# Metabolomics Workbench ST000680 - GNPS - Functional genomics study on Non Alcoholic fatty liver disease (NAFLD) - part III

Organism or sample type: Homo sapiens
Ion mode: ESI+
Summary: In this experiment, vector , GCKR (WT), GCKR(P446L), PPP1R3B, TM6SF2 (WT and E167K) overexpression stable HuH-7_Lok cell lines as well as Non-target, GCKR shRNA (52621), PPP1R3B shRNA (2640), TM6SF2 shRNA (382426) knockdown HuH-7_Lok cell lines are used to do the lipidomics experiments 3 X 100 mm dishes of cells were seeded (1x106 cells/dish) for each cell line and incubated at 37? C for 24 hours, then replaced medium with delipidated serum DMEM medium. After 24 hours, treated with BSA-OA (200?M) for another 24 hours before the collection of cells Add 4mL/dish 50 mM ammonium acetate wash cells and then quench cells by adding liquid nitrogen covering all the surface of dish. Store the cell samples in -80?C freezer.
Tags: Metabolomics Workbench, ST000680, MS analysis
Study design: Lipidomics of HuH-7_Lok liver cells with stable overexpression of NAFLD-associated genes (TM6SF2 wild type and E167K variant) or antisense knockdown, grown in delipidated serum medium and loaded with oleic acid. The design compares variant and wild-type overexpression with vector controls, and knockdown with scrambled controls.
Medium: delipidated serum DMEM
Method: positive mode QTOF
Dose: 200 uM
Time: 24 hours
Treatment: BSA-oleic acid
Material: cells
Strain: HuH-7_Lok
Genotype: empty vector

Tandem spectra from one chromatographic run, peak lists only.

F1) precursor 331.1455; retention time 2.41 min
<Mz>81.0712 91.0556 92.0583 95.0815 149.0237 150.0255 205.0932 206.0823 206.0962 208.1208 220.1218 223.1426 235.1470 236.1136 236.1298 237.1610 240.0770 251.1408 281.1030 282.2465 282.2629 301.1652 313.1358 313.2644 313.3324 314.1487 314.2711 331.1441</Mz>
<y>5.9 10.0 6.9 4.3 14.8 16.3 5.7 5.0 6.3 5.7 66.9 5.6 73.9 4.4 3.4 5.4 6.8 5.7 4.4 4.8 3.3 5.7 7.8 3.9 5.4 28.9 3.5 100.0</y>

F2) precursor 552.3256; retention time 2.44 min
<Mz>59.0592 88.1121 119.0835 184.0736 185.0798 199.1389 235.1502 237.1658 257.1380 279.1533 279.1666 331.1476 400.2318 443.0105 476.2270 476.2484 492.1398 494.2351 494.3686 535.2885 552.3251</Mz>
<y>1.3 14.7 1.2 10.0 3.8 0.8 3.0 0.8 0.9 1.0 0.9 2.0 1.1 0.8 5.7 2.4 0.8 4.1 1.6 0.8 100.0</y>

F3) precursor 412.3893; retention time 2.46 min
<Mz>59.0614 88.1141 100.1168 102.1283 179.1766 254.1785 310.1858 370.1272 371.1755 371.2481 376.3236 394.3221 395.2528 395.3057 395.3527 412.3887</Mz>
<y>29.1 0.7 1.8 1.1 1.0 2.3 1.9 2.1 6.2 1.4 63.3 2.8 4.3 4.8 1.5 100.0</y>

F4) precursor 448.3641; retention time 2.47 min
<Mz>59.0633 133.0683 170.1246 173.0946 182.1608 225.1388 259.1759 303.2265 305.2292 306.2311 306.2447 347.2378 347.2667 353.3266 365.9897 366.2657 367.3293 385.3413 387.2347 388.2262 388.2433 407.1845 407.2232 413.2803 413.3279 431.3217 431.3613 448.3628</Mz>
<y>11.5 1.6 8.3 1.8 1.8 3.1 7.6 4.7 3.6 3.6 5.9 3.8 3.8 3.8 1.3 2.2 16.0 2.7 8.9 18.5 35.6 10.9 26.0 4.1 15.2 7.0 1.4 100.0</y>

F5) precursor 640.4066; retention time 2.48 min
<Mz>59.0629 338.0204 434.1462 459.2070 459.2262 499.3425 511.1590 519.1916 520.2600 520.2798 527.1848 527.2062 528.1754 528.1959 567.2228 567.2785 579.1609 579.1860 580.2298 580.2897 581.2432 583.2496 584.2508 605.5639 622.3327 623.2918 623.3514 623.4177</Mz>
<y>2.5 2.5 5.4 2.5 4.8 4.5 3.2 4.7 4.1 5.5 3.5 4.0 6.4 6.7 24.3 2.8 6.0 3.0 8.1 2.6 4.9 31.4 56.2 2.3 2.4 100.0 12.0 2.4</y>

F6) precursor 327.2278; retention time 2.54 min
<Mz>55.0617 59.0621 62.0646 77.0373 84.0863 98.9834 151.0499 152.0624 153.0698 168.0601 174.9903 175.0164 184.1020 215.0276 223.1089 225.1374 250.9967 251.0430 267.0751 309.2141 309.2452 309.2807 310.1580 310.2263 310.2761 310.2867 310.3034 327.2280</Mz>
<y>0.8 1.3 1.9 1.0 0.8 7.4 2.1 4.0 3.3 0.7 5.1 1.9 1.2 4.8 0.8 0.9 3.6 3.8 1.4 6.5 1.0 2.2 1.5 1.0 2.5 3.8 1.0 100.0</y>

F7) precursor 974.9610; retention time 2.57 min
<Mz>525.1804 581.2405 582.2509 583.2490 637.3051 638.3082 639.3114 640.3133 641.3112 654.3306 655.3331 656.3351 657.3419 659.2883 660.2897 966.4484 974.9608</Mz>
<y>2.3 15.1 2.3 1.1 100.0 19.1 7.6 4.2 1.2 21.6 3.8 1.9 1.5 73.8 5.2 3.7 70.2</y>

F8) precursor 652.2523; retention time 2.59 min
<Mz>184.0700 184.0823 185.0770 523.1591 579.2092 579.2220 579.2380 581.2579 635.2852 635.3628 635.4706 637.3018 638.3362 643.3051</Mz>
<y>8.2 1.7 7.5 1.9 2.1 2.1 7.7 2.1 100.0 6.4 1.1 15.1 2.2 9.7</y>

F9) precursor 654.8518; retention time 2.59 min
<Mz>337.0247 393.0880 469.1192 525.1824 526.1850 581.2443 582.2494 637.3066 638.3120</Mz>
<y>6.8 6.9 4.4 20.8 4.1 66.6 19.2 100.0 63.1</y>

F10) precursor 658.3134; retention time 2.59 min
<Mz>339.0301 340.0308 395.0876 473.1250 526.1829 527.2020 528.1876 528.2064 529.1963 581.2391 582.2484 583.2366 583.2608 584.2576 585.2578 637.3062 638.2892 638.3123 639.3147 639.3494 640.3148 641.3171</Mz>
<y>1.0 1.3 1.5 1.3 1.5 1.6 2.1 1.1 5.7 2.6 4.2 2.2 2.9 11.8 24.2 4.4 2.7 5.7 10.2 1.3 13.9 100.0</y>

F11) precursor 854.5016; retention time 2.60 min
<Mz>525.1811 581.2424 637.3070 638.3156 654.3347 654.8300 659.2949 735.2853 794.2606 794.3006 854.5104</Mz>
<y>1.9 12.7 100.0 2.9 58.7 2.5 1.0 2.2 1.3 1.3 10.5</y>

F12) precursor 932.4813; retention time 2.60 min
<Mz>279.1590 525.1787 581.2436 637.3073 654.3339 932.4850</Mz>
<y>1.6 2.4 16.4 100.0 32.5 7.7</y>

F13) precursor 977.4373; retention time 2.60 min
<Mz>637.3117 638.3138 639.3094 640.3179 659.2872 660.2991 661.2859 977.4389</Mz>
<y>2.9 3.4 2.0 1.6 100.0 5.0 1.5 90.6</y>

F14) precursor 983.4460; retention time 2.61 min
<Mz>347.2825 581.2183 581.2477 582.2390 582.2624 637.3087 638.3127 639.2852 654.3054 654.3384 655.3407 656.3481 659.2953 675.2602 676.2643 677.2699 677.2917 983.4500</Mz>
<y>2.0 1.1 11.5 5.7 2.1 88.4 43.8 1.6 2.3 20.6 9.5 1.2 2.8 100.0 44.3 1.8 1.2 73.6</y>

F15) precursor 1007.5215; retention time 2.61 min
<Mz>88.1130 354.3317 369.2902 369.3049 370.2993 371.2439 581.2278 581.2489 582.2647 637.3020 638.3258 654.3283 654.3735 659.2807 659.3104 689.2768 689.3181 717.2698 722.1224 724.4142 725.3686 725.4037 737.2562 947.4713 947.5033 947.5475 968.9273 1007.5313</Mz>
<y>3.8 5.3 5.4 4.9 9.7 7.4 7.4 11.1 4.1 98.1 12.3 27.5 5.1 21.2 10.1 5.7 3.7 5.7 4.6 100.0 3.8 12.2 5.4 6.5 15.5 19.5 3.5 43.4</y>

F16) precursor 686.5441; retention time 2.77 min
<Mz>89.0615 133.0847 149.0233 177.1091 265.1678 279.1557 299.2874 343.3180 369.1764 391.2869 407.3033 408.3001 459.2781 481.3622 613.2698 645.3132 645.3472 663.3314 669.3318 669.5154 669.5582 686.5442</Mz>
<y>0.6 1.8 1.1 0.6 0.7 1.6 0.7 1.5 0.8 4.0 0.6 0.6 1.7 0.7 1.3 1.7 0.6 0.7 13.4 11.4 0.6 100.0</y>

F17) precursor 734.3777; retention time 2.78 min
<Mz>97.0753 98.0804 184.0731 185.0801 204.0281 204.1097 378.1187 415.2146 456.1687 521.2780 531.2473 531.2744 549.5001 613.2004 637.3275 654.3306 672.2034 674.2922 674.3257 674.4778 676.2549 690.2039 716.4799 716.5233 734.3856</Mz>
<y>14.1 1.3 21.7 2.8 1.9 2.9 5.2 2.7 2.9 13.8 6.2 11.6 3.9 6.7 5.1 3.4 3.5 13.1 5.3 7.0 5.3 5.3 9.0 3.6 100.0</y>

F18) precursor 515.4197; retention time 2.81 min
<Mz>59.0624 237.1100 321.2116 322.2263 381.1560 385.1888 393.9780 395.2456 436.3958 453.2035 453.2184 453.8268 455.1954 455.2147 455.2282 455.2670 455.3224 456.2803 471.2728 515.4173</Mz>
<y>14.6 2.2 60.8 5.6 3.3 2.8 2.9 18.9 3.0 10.8 2.6 1.5 3.9 8.4 1.5 95.0 3.1 6.7 2.4 100.0</y>

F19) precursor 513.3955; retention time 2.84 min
<Mz>59.0636 89.0609 124.0823 133.0849 177.1111 240.2338 301.1408 321.1982 328.1997 379.1700 379.1888 379.2698 384.2366 451.8730 453.0754 453.1976 455.2667 458.2372 477.2188 477.2559 495.3842 496.3692 496.4261 504.8755 513.3935</Mz>
<y>7.3 3.6 2.0 10.3 2.9 13.0 1.9 1.9 8.1 10.4 3.1 4.2 4.9 3.4 2.3 48.7 1.1 4.6 2.3 8.2 1.2 8.4 4.8 36.1 100.0</y>

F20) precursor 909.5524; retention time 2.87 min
<Mz>379.2867 419.1837 553.2569 909.5571</Mz>
<y>2.1 1.2 100.0 24.3</y>

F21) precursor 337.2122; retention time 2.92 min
<Mz>59.0625 59.0888 196.1081 201.0506 254.1439 279.0921 337.2137</Mz>
<y>100.0 1.6 1.1 1.1 1.3 6.6 70.1</y>

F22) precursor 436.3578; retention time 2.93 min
<Mz>73.0289 89.0565 89.0662 133.0845 149.0183 151.0909 167.0338 195.1193 205.1145 217.0551 223.1156 261.0518 377.1282 377.1501 391.3524 401.3396 418.2280 418.3651 419.3077</Mz>
<y>12.5 3.4 10.3 23.1 57.2 31.4 18.8 100.0 36.5 16.1 92.5 53.0 83.9 7.1 28.8 29.2 7.5 29.8 89.5</y>

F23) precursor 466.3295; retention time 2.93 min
<Mz>71.0868 85.1022 88.1120 89.0633 117.0910 133.0845 239.1518 294.3203 312.3252 425.3166 448.3228 449.3880 466.3260</Mz>
<y>1.7 1.9 0.9 6.7 3.3 2.3 27.6 20.3 1.8 4.2 19.2 41.3 100.0</y>

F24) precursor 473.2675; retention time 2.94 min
<Mz>59.0629 88.1119 301.1554 437.2314 471.7610 473.2633</Mz>
<y>14.2 27.8 8.0 4.3 1.1 100.0</y>

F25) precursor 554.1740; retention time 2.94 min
<Mz>89.0615 133.0816 177.1195 207.0296 223.0580 223.0695 266.9989 281.0525 297.0859 327.2025 341.0211 355.0688 371.1014 420.1842 445.1230 478.2347 494.2282 519.1313 537.1635 537.4393 537.4763 552.4910 554.1737</Mz>
<y>6.3 7.3 4.6 10.6 12.6 11.2 26.8 17.7 6.2 8.0 3.7 57.4 100.0 14.5 5.2 4.3 5.5 8.4 23.5 52.1 4.6 5.8 22.3</y>

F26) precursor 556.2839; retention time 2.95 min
<Mz>107.0502 131.0505 131.0817 159.0790 175.0130 225.0615 231.0745 253.1239 355.0740 357.0662 371.0953 371.1163 371.2314 373.1025 483.1938 539.2550 539.3741 556.2785</Mz>
<y>1.1 1.2 1.7 13.6 2.0 1.2 4.1 2.9 2.6 3.2 1.7 1.0 1.7 4.1 6.1 100.0 1.3 15.4</y>

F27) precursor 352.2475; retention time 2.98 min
<Mz>59.0660 74.0609 74.0975 88.1102 142.1604 149.0224 197.1273 209.0905 251.1857 263.2352 269.1232 279.0993 292.2422 310.1822 310.2891 317.2066 317.2708 317.2858 334.3048 335.2242 335.2695 335.2885 352.2522</Mz>
<y>4.3 3.0 100.0 3.3 9.0 2.8 2.9 1.0 4.4 3.4 3.4 3.5 3.6 4.9 2.4 6.2 3.7 9.9 3.8 1.3 6.8 7.6 96.4</y>

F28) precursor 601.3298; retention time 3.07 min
<Mz>71.0612 323.3022 481.2013 541.2249 601.3229</Mz>
<y>38.9 4.8 23.5 62.4 100.0</y>

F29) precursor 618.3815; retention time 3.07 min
<Mz>88.1121 184.0695 455.3327 531.2530 531.2725 531.2911 618.3798</Mz>
<y>31.4 0.6 2.6 1.9 5.1 1.9 100.0</y>

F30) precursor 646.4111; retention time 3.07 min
<Mz>133.0940 165.0945 341.2995 341.3242 395.3138 433.2126 483.3772 505.3901 611.4161 646.4081</Mz>
<y>0.7 2.3 10.0 3.3 1.8 0.6 1.3 52.8 2.9 100.0</y>
